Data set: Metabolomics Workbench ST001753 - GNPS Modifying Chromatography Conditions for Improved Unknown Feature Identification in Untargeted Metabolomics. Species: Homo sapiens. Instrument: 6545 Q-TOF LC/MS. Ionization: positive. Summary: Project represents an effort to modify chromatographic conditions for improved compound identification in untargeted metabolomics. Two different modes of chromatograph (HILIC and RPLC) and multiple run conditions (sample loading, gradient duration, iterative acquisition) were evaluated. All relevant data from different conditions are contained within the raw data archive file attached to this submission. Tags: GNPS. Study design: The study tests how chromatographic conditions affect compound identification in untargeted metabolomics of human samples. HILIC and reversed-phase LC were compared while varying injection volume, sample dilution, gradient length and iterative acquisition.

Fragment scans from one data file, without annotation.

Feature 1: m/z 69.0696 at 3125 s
41.0375/100,
42.0325/48

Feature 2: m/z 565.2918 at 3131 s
125.0955/7,
136.0445/4,
164.0876/5,
235.1304/7,
279.1548/100,
280.1573/59,
281.1564/14,
281.1814/5,
281.2091/4,
308.1224/30,
309.1280/8,
359.1170/7,
433.1121/5,
443.1257/4,
458.2056/4,
465.1759/5,
495.1875/5,
511.1897/7,
529.2046/4

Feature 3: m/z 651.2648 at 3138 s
110.0708/5,
163.1076/4,
255.1118/6,
299.1337/13,
303.1248/4,
304.1297/5,
307.1836/8,
311.1017/6,
317.1043/4,
333.1399/4,
366.1399/6,
371.1158/7,
379.1077/3,
412.1418/4,
427.1469/11,
429.1630/13,
443.1421/11,
445.1602/5,
446.1597/3,
447.0338/5,
559.2564/4,
566.7991/4,
573.1138/3,
574.0936/3,
592.6122/4,
604.7245/5,
633.1085/4,
651.2639/100

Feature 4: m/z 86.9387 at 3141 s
43.0426/13,
44.0501/44,
44.9973/29,
45.0533/15,
55.0411/25,
56.9432/28,
69.9345/72,
70.9423/100

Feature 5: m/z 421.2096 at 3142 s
69.0685/3,
88.9763/8,
99.0800/4,
111.1185/6,
114.0623/5,
125.0756/3,
125.0961/6,
145.0980/6,
163.0379/6,
193.0998/7,
219.0985/5,
233.1512/5,
245.1872/7,
261.0222/3,
271.0964/8,
283.0000/4,
283.2383/5,
285.1429/7,
287.2318/5,
299.1369/5,
305.2387/4,
308.0837/5,
312.1998/3,
335.1336/5,
347.1823/3,
355.2637/5,
372.9062/4,
421.2087/100

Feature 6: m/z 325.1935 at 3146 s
61.0399/51,
84.0395/47,
93.0687/55,
97.0658/50,
98.9842/44,
112.9890/46,
121.0987/59,
130.0492/47,
135.0791/56,
141.0902/100,
145.0984/99,
167.0690/67,
173.0959/89,
175.9845/43,
177.1250/50,
187.0925/62,
193.0837/66,
196.8616/43,
203.0835/60,
229.1174/97,
231.0460/61,
235.1016/90,
243.1288/43,
243.2091/64,
254.1442/94,
279.1965/70,
293.2013/64,
297.1222/42

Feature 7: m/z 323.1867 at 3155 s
41.0403/57,
55.0538/61,
83.0483/46,
83.0823/48,
95.0856/87,
97.0643/53,
109.0642/48,
121.1008/85,
123.1153/52,
133.1004/58,
149.0961/61,
155.1390/52,
156.0980/52,
167.1075/66,
175.1099/61,
181.0971/52,
189.0887/40,
189.1634/53,
197.1310/41,
198.1346/51,
199.1438/100,
211.1449/56,
225.1608/59,
235.1108/40,
237.1625/42,
249.7952/65,
276.8898/42,
305.0779/44

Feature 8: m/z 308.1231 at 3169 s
56.0500/63,
68.0551/42,
93.0702/62,
109.1002/49,
119.0815/58,
122.9889/100,
123.9934/51,
126.0047/77,
137.0932/80,
137.1347/66,
141.0672/80,
141.0878/55,
150.9911/64,
152.0226/47,
166.0309/76,
173.8602/51,
177.0200/46,
182.0168/45,
182.0720/71,
185.0088/48,
202.9689/49,
209.0961/63,
215.1750/56,
221.0261/45,
227.1370/66,
277.9200/57,
290.0747/72,
292.0683/45

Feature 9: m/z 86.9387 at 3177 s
42.9653/23,
44.0501/59,
53.9387/80,
56.9427/100,
57.9333/14,
69.9327/40,
70.9424/84

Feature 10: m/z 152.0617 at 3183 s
43.0179/34,
54.0357/6,
57.0319/7,
79.0532/14,
80.0484/11,
82.9326/5,
107.0494/12,
107.0824/5,
110.0359/11,
120.0411/8,
123.0723/15,
137.0842/10,
152.0609/100

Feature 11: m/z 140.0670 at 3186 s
43.0174/9,
51.9402/18,
54.9476/100,
57.9344/23,
67.9363/18,
83.9300/45,
95.9731/10,
96.0798/28,
98.9616/23

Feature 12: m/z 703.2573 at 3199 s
97.0651/13,
184.0756/11,
230.0935/14,
254.0647/26,
305.2128/13,
306.0790/13,
323.1223/13,
347.1240/17,
404.1535/17,
405.1274/16,
407.1712/12,
434.1414/12,
441.2838/13,
442.1645/16,
447.1560/13,
448.1740/15,
451.1421/37,
452.1391/18,
455.3104/11,
520.2360/25,
534.1857/19,
558.9214/12,
621.2548/11,
629.8840/11,
643.2256/26,
653.2092/11,
670.8653/13,
703.2563/100

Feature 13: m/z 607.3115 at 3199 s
123.0795/29,
184.0701/24,
185.0768/16,
299.1327/15,
301.1533/100,
302.1555/29,
303.1297/9,
331.2385/12,
369.0553/11,
397.2671/10,
397.3105/21,
413.1699/8,
413.1978/9,
413.2249/11,
414.2344/9,
425.7648/21,
431.2534/25,
431.2985/19,
440.6770/9,
554.9985/11,
557.7642/14,
564.1852/26,
567.1541/15,
571.1730/9,
575.1686/20,
576.3286/11,
582.2559/9,
607.3038/51

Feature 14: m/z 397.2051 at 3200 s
64.9765/10,
69.0334/9,
71.0505/10,
93.0712/27,
100.1137/17,
121.0611/9,
121.1011/21,
123.0777/13,
184.0062/13,
195.0999/8,
199.1491/20,
218.8550/8,
225.0886/9,
225.1591/7,
243.0816/8,
243.2050/9,
257.1235/12,
257.1506/10,
262.0444/10,
266.2009/12,
281.1106/10,
297.1585/8,
316.8019/8,
336.8435/10,
356.0312/14,
379.1247/9,
379.2643/10,
397.1998/100

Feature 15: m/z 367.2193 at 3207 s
69.0723/40,
85.0269/64,
86.0962/63,
91.0507/45,
111.0056/56,
111.0807/74,
117.0691/73,
123.0825/47,
125.0061/100,
130.0633/72,
135.1146/39,
137.0573/46,
137.1324/68,
142.9472/70,
149.1336/43,
151.0737/38,
151.1112/92,
171.0780/35,
191.1432/47,
192.9756/36,
213.1637/52,
228.1069/74,
274.9759/49,
287.1416/42,
297.1232/39,
305.1437/40,
321.2725/35,
349.1935/50

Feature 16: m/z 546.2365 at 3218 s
100.1138/71,
101.0606/38,
133.0873/34,
135.0818/50,
184.0736/28,
204.0572/40,
211.0725/33,
216.0096/24,
289.1042/28,
295.8250/35,
302.9830/25,
317.0786/25,
370.2545/25,
371.1761/53,
389.1948/24,
399.1414/30,
403.1861/47,
411.0744/25,
411.2139/28,
417.1852/81,
425.1897/35,
445.1897/71,
488.3192/25,
504.5566/42,
505.2094/100,
506.2089/35,
521.7054/37,
528.0891/52

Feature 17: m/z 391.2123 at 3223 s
72.0785/21,
86.0316/32,
92.0552/14,
95.0852/14,
109.0601/16,
119.0145/19,
167.0489/26,
173.0579/17,
177.0513/17,
200.1125/22,
210.1187/24,
210.8748/19,
225.1252/18,
235.0549/18,
237.1034/16,
246.0324/14,
246.1106/37,
274.9576/22,
288.1162/14,
323.0819/14,
333.1666/16,
345.0892/15,
347.2208/16,
350.1103/15,
355.1574/29,
373.1346/21,
389.1489/14,
391.2067/100

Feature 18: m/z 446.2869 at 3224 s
60.0809/37,
93.0682/18,
119.0489/100,
119.0827/20,
149.0271/16,
164.0423/25,
215.1801/23,
223.0754/20,
224.1276/19,
225.1281/23,
248.9804/17,
257.1908/19,
271.1991/17,
307.2031/41,
328.1017/20,
335.2341/39,
342.0120/19,
353.1088/21,
357.2377/21,
369.1101/18,
370.1167/22,
386.0883/24,
410.2602/41,
416.1558/34,
428.1861/19,
428.2810/20,
428.3380/25,
446.2812/30

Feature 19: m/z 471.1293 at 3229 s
57.0325/6,
165.0900/9,
175.1424/7,
191.0703/5,
215.0147/6,
243.0678/8,
252.0777/5,
259.0145/9,
259.1635/5,
271.0997/9,
289.0666/6,
293.2035/7,
297.9392/10,
300.1168/10,
332.1348/8,
355.0990/6,
377.1426/8,
378.8509/5,
403.2891/6,
411.0548/6,
412.2782/5,
425.2005/32,
426.1965/6,
439.2980/7,
440.1437/7,
453.2770/17,
453.3141/6,
471.1275/100

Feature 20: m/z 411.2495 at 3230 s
76.0381/68,
81.0718/100,
84.0784/44,
105.0685/69,
109.1012/61,
115.0676/57,
135.1162/49,
143.0820/70,
145.1015/55,
175.1479/48,
187.1074/55,
194.1508/63,
215.1429/83,
217.1615/43,
225.1043/63,
226.1436/70,
230.1000/87,
247.1311/62,
279.1508/72,
288.1349/43,
289.0810/56,
297.2060/44,
309.1600/45,
319.2420/43,
331.1632/71,
335.9791/56,
343.0979/71,
348.0762/43

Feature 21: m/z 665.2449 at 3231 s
191.0806/37,
198.1246/26,
205.1595/38,
215.0797/33,
224.1691/30,
278.1401/32,
279.1542/31,
287.1312/26,
291.0942/41,
315.0993/26,
315.1286/58,
316.0952/34,
333.1062/40,
347.1589/42,
359.1198/32,
441.1952/41,
443.1387/31,
462.2014/38,
482.1682/28,
489.3121/35,
511.1942/66,
526.1999/24,
529.1982/100,
547.2122/26,
624.6648/28,
633.1266/30,
647.2700/29,
665.2393/25

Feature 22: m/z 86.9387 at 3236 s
40.9699/79,
41.0360/45,
43.0196/19,
44.0510/100,
55.9346/68,
57.0590/14,
58.0377/40,
58.0539/18,
69.9326/19,
70.9419/47,
72.0773/9

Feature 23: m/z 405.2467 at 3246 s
82.0730/13,
83.0853/11,
119.0471/12,
123.0793/12,
139.1120/10,
179.0344/12,
185.0984/12,
187.0538/12,
204.0425/18,
210.1201/13,
224.2318/10,
234.9409/14,
239.0814/10,
259.1287/11,
267.1680/16,
271.1962/10,
285.1839/28,
309.0548/15,
313.7978/13,
328.1400/14,
331.1104/16,
333.2079/11,
345.2073/11,
350.1533/12,
387.2103/12,
387.2509/100,
388.2444/13,
389.8834/11

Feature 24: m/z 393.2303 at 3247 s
55.0198/79,
59.0479/71,
60.0815/57,
65.0368/43,
85.0270/94,
98.0590/61,
98.1052/82,
101.0577/68,
113.0621/56,
123.0408/41,
123.0773/56,
123.1129/47,
144.1018/61,
166.0222/92,
167.1047/93,
175.1489/45,
209.0491/71,
263.1320/84,
272.2093/88,
292.1664/78,
292.1887/62,
296.1112/100,
299.1996/53,
334.0331/61,
352.1310/45,
361.1051/70,
361.1929/45,
363.2418/91

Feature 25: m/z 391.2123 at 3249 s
69.0718/50,
85.0276/100,
127.0725/48,
132.0870/48,
134.1008/37,
143.0854/62,
152.0790/56,
166.0864/35,
167.0712/57,
171.0343/40,
175.1364/39,
184.0661/62,
184.9310/51,
185.1298/41,
191.0637/94,
197.1302/68,
220.0962/37,
227.1397/61,
231.0586/41,
235.0948/87,
274.1238/45,
276.1902/43,
289.0147/59,
289.2009/40,
301.1170/42,
327.0364/47,
329.2119/40,
350.2595/52

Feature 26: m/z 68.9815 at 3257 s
41.0392/100,
42.0346/29,
67.0546/27

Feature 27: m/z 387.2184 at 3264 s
72.9365/36,
81.0692/60,
95.0848/60,
97.0746/54,
105.0674/72,
108.0457/39,
119.0484/66,
121.0676/43,
131.0824/94,
150.1324/41,
187.0775/67,
191.1006/39,
195.1112/37,
212.1519/62,
227.1395/100,
255.8714/37,
269.1260/36,
275.1789/45,
303.1387/40,
311.1985/52,
315.2077/35,
323.1554/98,
325.1237/34,
341.1096/34,
341.1433/56,
356.0280/42,
369.1474/36,
369.2345/51

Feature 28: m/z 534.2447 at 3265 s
97.0632/18,
163.1438/13,
165.1219/13,
181.0124/25,
199.0213/66,
200.0203/37,
214.9900/14,
239.0338/30,
268.2232/21,
305.2450/28,
323.2512/32,
341.1543/17,
352.0766/19,
352.1704/20,
357.2018/40,
357.2404/44,
358.2053/67,
358.2405/100,
358.9674/14,
359.2123/42,
371.8662/16,
443.1847/23,
446.2485/18,
450.1963/14,
452.1581/41,
460.8499/18,
489.1437/15,
490.2303/21

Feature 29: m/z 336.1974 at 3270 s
57.0697/59,
58.9609/73,
67.0524/55,
69.0707/59,
70.0750/58,
71.0475/55,
81.0703/63,
97.1006/45,
98.0674/62,
119.0826/46,
123.0779/44,
129.1014/39,
133.0637/49,
136.0527/50,
144.0856/55,
161.1318/100,
163.0388/90,
175.1471/54,
181.0249/35,
187.0587/71,
190.0220/44,
201.8647/40,
218.1610/46,
229.9930/50,
233.1495/49,
236.0109/66,
251.1190/49,
277.1441/43

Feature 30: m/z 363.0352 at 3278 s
62.9823/9,
69.0339/6,
123.1182/5,
128.9844/7,
131.0084/21,
132.0142/16,
138.9944/16,
181.0829/4,
187.1505/4,
276.9987/100,
363.0328/17

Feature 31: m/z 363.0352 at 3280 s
62.9837/9,
71.0140/5,
85.0643/7,
131.0083/12,
132.0149/15,
138.9946/46,
161.1315/6,
272.1747/4,
276.9989/100,
313.1208/4,
363.0346/11

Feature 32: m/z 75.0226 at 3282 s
43.0039/31,
45.0461/5,
45.9801/16,
46.0669/11,
46.9881/46,
49.9867/19,
73.0085/64,
75.0236/100

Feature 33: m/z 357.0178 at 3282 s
85.0288/12,
124.9915/100

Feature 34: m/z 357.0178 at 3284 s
72.0808/5,
85.0287/15,
124.9913/100,
339.1915/4

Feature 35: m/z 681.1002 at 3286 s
84.0796/15,
113.9626/10,
132.0143/8,
139.9577/11,
186.0724/7,
210.9589/9,
265.1273/10,
295.1863/10,
299.1303/27,
312.2040/7,
322.1456/11,
363.0357/100,
364.0396/6,
364.1526/8,
392.1703/17,
429.1688/13,
464.2199/13,
478.9699/8,
505.3135/11,
506.2445/14,
535.7146/6,
561.9532/24,
576.8638/7,
647.0692/10,
656.5729/15,
657.2812/9,
663.2931/7,
674.8625/10

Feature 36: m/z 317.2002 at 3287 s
55.0177/47,
93.0694/73,
95.0827/63,
97.0623/52,
107.0841/100,
109.0996/31,
121.0669/38,
123.0788/35,
133.0237/32,
133.0635/45,
151.1119/47,
157.0956/38,
161.1321/72,
169.0648/53,
171.1163/44,
181.1228/37,
185.1313/56,
191.1402/48,
197.1290/32,
215.1385/35,
229.1269/34,
243.0968/47,
247.0938/43,
259.1131/32,
271.1618/35,
287.0987/51,
299.1365/52,
317.2012/58

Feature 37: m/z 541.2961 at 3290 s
83.0289/8,
95.0100/8,
99.0794/13,
100.1103/12,
105.0672/8,
161.9686/10,
165.0893/12,
168.0620/7,
217.0308/7,
257.0183/10,
273.1581/11,
285.1205/9,
309.0341/7,
319.1841/9,
365.2664/100,
366.2592/13,
366.2802/9,
377.1814/12,
389.1694/95,
390.1716/52,
445.0750/8,
460.1812/9,
468.2043/8,
477.8100/9,
478.1978/44,
495.1998/8,
509.2108/9,
541.2982/78

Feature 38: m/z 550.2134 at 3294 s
96.0881/11,
110.0686/15,
111.0749/11,
120.0676/8,
137.1306/22,
143.1181/14,
157.0852/19,
166.0482/11,
174.9664/10,
178.0848/17,
184.0751/11,
207.1700/9,
290.1036/9,
291.2278/13,
300.0514/10,
338.1566/9,
375.2445/9,
392.1937/9,
411.1444/12,
436.1811/9,
452.2458/100,
453.2478/11,
475.1803/8,
476.6512/20,
500.1762/27,
509.1478/18,
518.1567/27,
550.2133/43

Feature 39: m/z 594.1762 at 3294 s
400.1473/6,
401.1395/100,
402.1485/26,
403.1556/11,
411.1495/4,
418.1400/12,
418.2417/8,
419.1449/7,
460.1511/7

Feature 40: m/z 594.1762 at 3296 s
400.1419/13,
401.1389/100,
402.1444/14,
403.1568/20,
418.1404/19,
419.1469/7

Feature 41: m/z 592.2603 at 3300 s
109.0979/6,
120.0811/9,
148.0029/40,
195.9214/5,
198.0909/22,
209.1143/14,
244.0956/100,
251.1287/30,
288.0839/30,
296.1060/9,
299.1347/6,
324.1060/22,
391.1375/7,
396.1432/6,
398.1864/8,
400.1488/9,
416.2420/62,
453.2444/9,
463.2084/7,
492.1952/5,
514.0322/6,
528.2275/22,
546.2312/20,
556.2180/7,
557.2208/6,
574.2245/65,
577.6035/6,
592.2568/19

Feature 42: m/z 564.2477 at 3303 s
370.2032/6,
387.2123/30,
388.2152/100,
389.2166/5,
564.2499/13

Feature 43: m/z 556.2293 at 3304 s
123.0416/6,
142.9383/100,
169.0813/4,
206.0567/6,
209.1055/5,
362.2641/5,
380.2850/8,
381.2572/6,
402.8231/10,
436.2822/36,
437.2831/9,
451.2635/8,
458.2650/21,
459.2735/5,
476.2743/6,
506.1160/4

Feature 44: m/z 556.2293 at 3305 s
121.0968/4,
142.9379/100,
210.1442/7,
281.0481/4,
308.1220/7,
432.1671/5,
436.2797/33,
458.2605/15,
556.2250/6

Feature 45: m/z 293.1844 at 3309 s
57.0689/46,
85.0638/41,
86.0958/44,
91.0533/33,
95.0856/67,
103.0520/38,
111.0805/45,
115.0733/47,
119.0852/89,
135.0475/50,
147.1152/35,
153.0848/33,
159.1116/44,
161.1321/83,
170.8639/39,
171.1118/55,
177.0882/42,
184.1181/48,
187.1264/82,
201.0932/39,
206.0946/36,
213.0354/33,
215.0512/78,
229.1041/74,
234.0888/46,
252.1024/49,
275.1955/61,
276.1005/100

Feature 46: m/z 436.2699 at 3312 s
109.0993/10,
125.0870/9,
128.9637/11,
140.0032/9,
140.0752/8,
147.1150/10,
161.1302/64,
162.1355/33,
175.1132/15,
207.0915/18,
231.0005/14,
272.2074/11,
291.0338/16,
291.1489/10,
303.1112/17,
336.2450/11,
337.1362/8,
337.2433/10,
339.2587/20,
342.0232/17,
342.8015/10,
355.2574/13,
358.1227/9,
367.7993/19,
390.2252/12,
418.2285/100,
419.2153/11,
419.2807/10

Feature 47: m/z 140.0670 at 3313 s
42.0420/19,
43.0546/16,
51.9397/19,
54.9478/100,
57.9338/15,
66.0418/17,
81.0555/31,
83.9293/98,
84.9368/8,
95.9743/11,
96.0785/59,
98.9377/30,
122.0602/8

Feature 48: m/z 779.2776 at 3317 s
76.0398/11,
134.1054/6,
251.1012/4,
268.1349/6,
377.1335/4,
511.2295/5,
512.2699/10,
529.1624/7,
573.1492/100,
574.1531/8,
577.2141/5,
618.3843/6,
623.6174/8,
645.2145/6,
654.1212/6,
681.3488/10,
683.0901/5,
730.6346/9,
735.0946/6,
779.2704/32

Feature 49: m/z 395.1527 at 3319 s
119.0483/6,
133.0991/6,
135.1147/10,
143.0135/6,
175.1428/8,
190.0376/7,
199.0750/12,
201.0930/31,
202.0938/10,
217.1574/10,
218.0849/13,
218.1009/8,
245.0855/17,
246.0320/8,
246.0862/13,
250.0662/13,
251.0647/8,
258.0671/9,
274.0644/100,
278.0559/10,
308.0902/6,
320.0700/62,
331.1268/6,
332.1208/7,
341.2469/6,
377.1337/10,
377.2266/6,
395.1474/20

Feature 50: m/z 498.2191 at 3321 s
104.1061/17,
171.0732/6,
184.0733/20,
190.1201/5,
202.0440/6,
207.0834/5,
216.0579/14,
217.0635/7,
219.1746/21,
262.0630/100,
263.0656/5,
269.2211/7,
351.1375/10,
351.2108/9,
394.2286/18,
415.9822/7,
422.1880/23,
436.2401/6,
438.2163/92,
439.2214/16,
453.2193/5,
454.2426/14,
455.2288/6,
457.2018/6,
467.1881/11,
480.2303/13,
480.7280/8,
481.2252/7

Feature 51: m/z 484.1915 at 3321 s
119.0866/26,
146.9812/40,
148.0013/70,
159.1156/64,
162.1134/35,
200.9969/60,
206.1278/100,
216.0581/88,
224.0134/30,
231.1736/39,
238.9987/45,
252.0802/97,
262.0732/33,
278.0604/86,
279.0638/88,
296.0695/98,
298.2095/32,
308.1264/55,
324.0612/27,
366.1534/22,
394.1917/58,
425.1451/22,
431.2330/38,
449.1010/22,
452.2223/57,
452.2707/25,
466.2484/25,
484.1883/25
